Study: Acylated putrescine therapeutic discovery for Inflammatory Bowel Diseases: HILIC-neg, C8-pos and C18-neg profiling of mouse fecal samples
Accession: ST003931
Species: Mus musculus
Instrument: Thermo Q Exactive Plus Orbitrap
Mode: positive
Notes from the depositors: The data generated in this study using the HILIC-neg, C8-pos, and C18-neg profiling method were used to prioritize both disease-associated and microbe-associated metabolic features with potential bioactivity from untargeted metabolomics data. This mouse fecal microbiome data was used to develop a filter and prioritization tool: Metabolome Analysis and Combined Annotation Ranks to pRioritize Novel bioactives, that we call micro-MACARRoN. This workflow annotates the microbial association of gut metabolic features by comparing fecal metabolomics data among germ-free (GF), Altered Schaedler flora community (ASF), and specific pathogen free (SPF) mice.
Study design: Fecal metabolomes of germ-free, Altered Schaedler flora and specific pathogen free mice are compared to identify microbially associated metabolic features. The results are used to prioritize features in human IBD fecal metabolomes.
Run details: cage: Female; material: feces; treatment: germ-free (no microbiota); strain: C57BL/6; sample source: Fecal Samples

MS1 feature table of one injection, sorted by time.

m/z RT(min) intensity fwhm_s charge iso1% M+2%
569.169 0.62 2.3e5 5 - - -
402.161 0.62 2.2e5 4 - - -
398.228 0.62 1.3e6 5 1 24 -
289.139 0.62 1.3e6 7 - - -
539.323 0.62 1.1e6 3 1 27 -
291.134 0.62 6.9e5 5 1 31 -
333.144 0.62 5.9e5 7 - - -
284.197 0.62 5.2e5 6 - - -
281.186 0.62 4.8e5 5 - - -
224.113 0.62 3.9e5 6 - - -
337.175 0.62 3.8e5 7 - - -
353.171 0.62 3.8e5 9 - - -
468.249 0.62 3.7e5 3 - - -
294.181 0.62 3.5e5 7 - - -
324.144 0.62 3.0e5 8 - - -
267.059 0.62 2.5e5 4 - - -
343.186 0.62 2.4e5 6 - - -
291.163 0.62 2.3e5 3 - - -
265.191 0.62 2.2e5 6 - - -
265.154 0.63 9.7e5 3 - - -
226.155 0.63 7.8e5 4 - - -
271.140 0.63 7.5e5 5 - - -
319.129 0.63 6.3e5 6 - - -
511.292 0.63 6.2e5 5 1 34 -
320.171 0.63 5.7e5 4 - - -
368.218 0.63 5.3e5 8 - - -
342.155 0.63 4.9e5 5 - - -
246.133 0.63 4.6e5 6 - - -
396.213 0.63 4.4e5 5 - - -
253.155 0.63 3.8e5 8 - - -
290.123 0.63 3.8e5 7 - - -
334.176 0.63 3.8e5 8 - - -
655.334 0.63 3.7e5 3 1 38 -
275.075 0.63 3.7e5 4 - - -
293.149 0.63 3.5e5 9 - - -
305.149 0.63 3.2e5 3 - - -
276.158 0.63 3.1e5 2 - - -
371.164 0.63 3.0e5 4 - - -
231.097 0.63 3.0e5 4 - - -
293.111 0.63 3.0e5 8 - - -
251.139 0.63 2.9e5 8 - - -
240.123 0.63 2.8e5 8 - - -
347.160 0.63 2.8e5 8 - - -
271.129 0.63 2.7e5 9 - - -
320.096 0.63 2.5e5 4 - - -
341.171 0.63 2.4e5 6 - - -
230.139 0.63 2.4e5 5 - - -
264.123 0.63 2.2e5 5 - - -
285.127 0.63 2.2e5 5 - - -
295.126 0.63 8.3e5 4 1 16 -
242.158 0.63 7.3e5 5 - - -
268.118 0.63 5.6e5 7 - - -
273.144 0.63 4.4e5 7 - - -
309.145 0.63 3.3e5 8 - - -
242.102 0.63 3.1e5 7 - - -
287.143 0.63 2.6e5 4 - - -
238.107 0.63 2.4e5 5 - - -
271.122 0.64 1.1e6 4 - - -
259.079 0.64 2.9e5 5 - - -
253.118 0.64 2.4e5 6 - - -
300.144 0.64 7.5e5 5 - - -
360.166 0.64 3.0e5 8 - - -
271.098 0.65 3.7e5 3 - - -
237.135 0.65 2.4e5 5 - - -
234.085 0.65 2.4e5 3 - - -
252.084 0.65 4.4e5 4 - - -
334.093 0.65 3.2e5 5 - - -
266.123 0.66 6.5e5 7 - - -
269.113 0.66 3.5e5 7 - - -
286.068 0.66 2.8e5 3 - - -
281.149 0.66 1.0e6 8 1 18 -
245.095 0.66 5.1e5 2 - - -
423.147 0.66 3.8e5 2 - - -
248.100 0.66 3.6e5 3 - - -
267.077 0.66 3.0e5 2 - - -
285.156 0.66 2.4e5 5 - - -
265.079 0.67 6.6e5 2 - - -
307.165 0.67 4.9e5 8 - - -
226.119 0.67 2.9e5 7 - - -
322.212 0.67 1.4e6 4 - - -
355.161 0.67 1.1e6 6 - - -
249.085 0.67 3.7e5 2 - - -
261.095 0.67 3.2e5 2 - - -
377.143 0.67 2.9e5 4 - - -
407.152 0.67 2.5e5 2 - - -
251.150 0.67 2.3e5 2 - - -
312.111 0.68 1.2e6 7 - - -
236.092 0.68 9.2e5 5 - - -
342.166 0.68 2.4e5 3 - - -
230.102 0.68 1.1e6 7 - - -
636.271 0.68 4.9e5 5 - - -
235.144 0.68 3.0e5 5 - - -
417.186 0.68 2.4e5 7 - - -
479.158 0.69 3.6e5 4 - - -
294.101 0.69 3.3e5 7 - - -
312.130 0.69 2.8e5 2 - - -
346.137 0.69 2.7e5 5 - - -
242.186 0.69 2.6e5 4 - - -
233.113 0.69 2.6e5 3 - - -
317.113 0.69 2.6e5 6 - - -
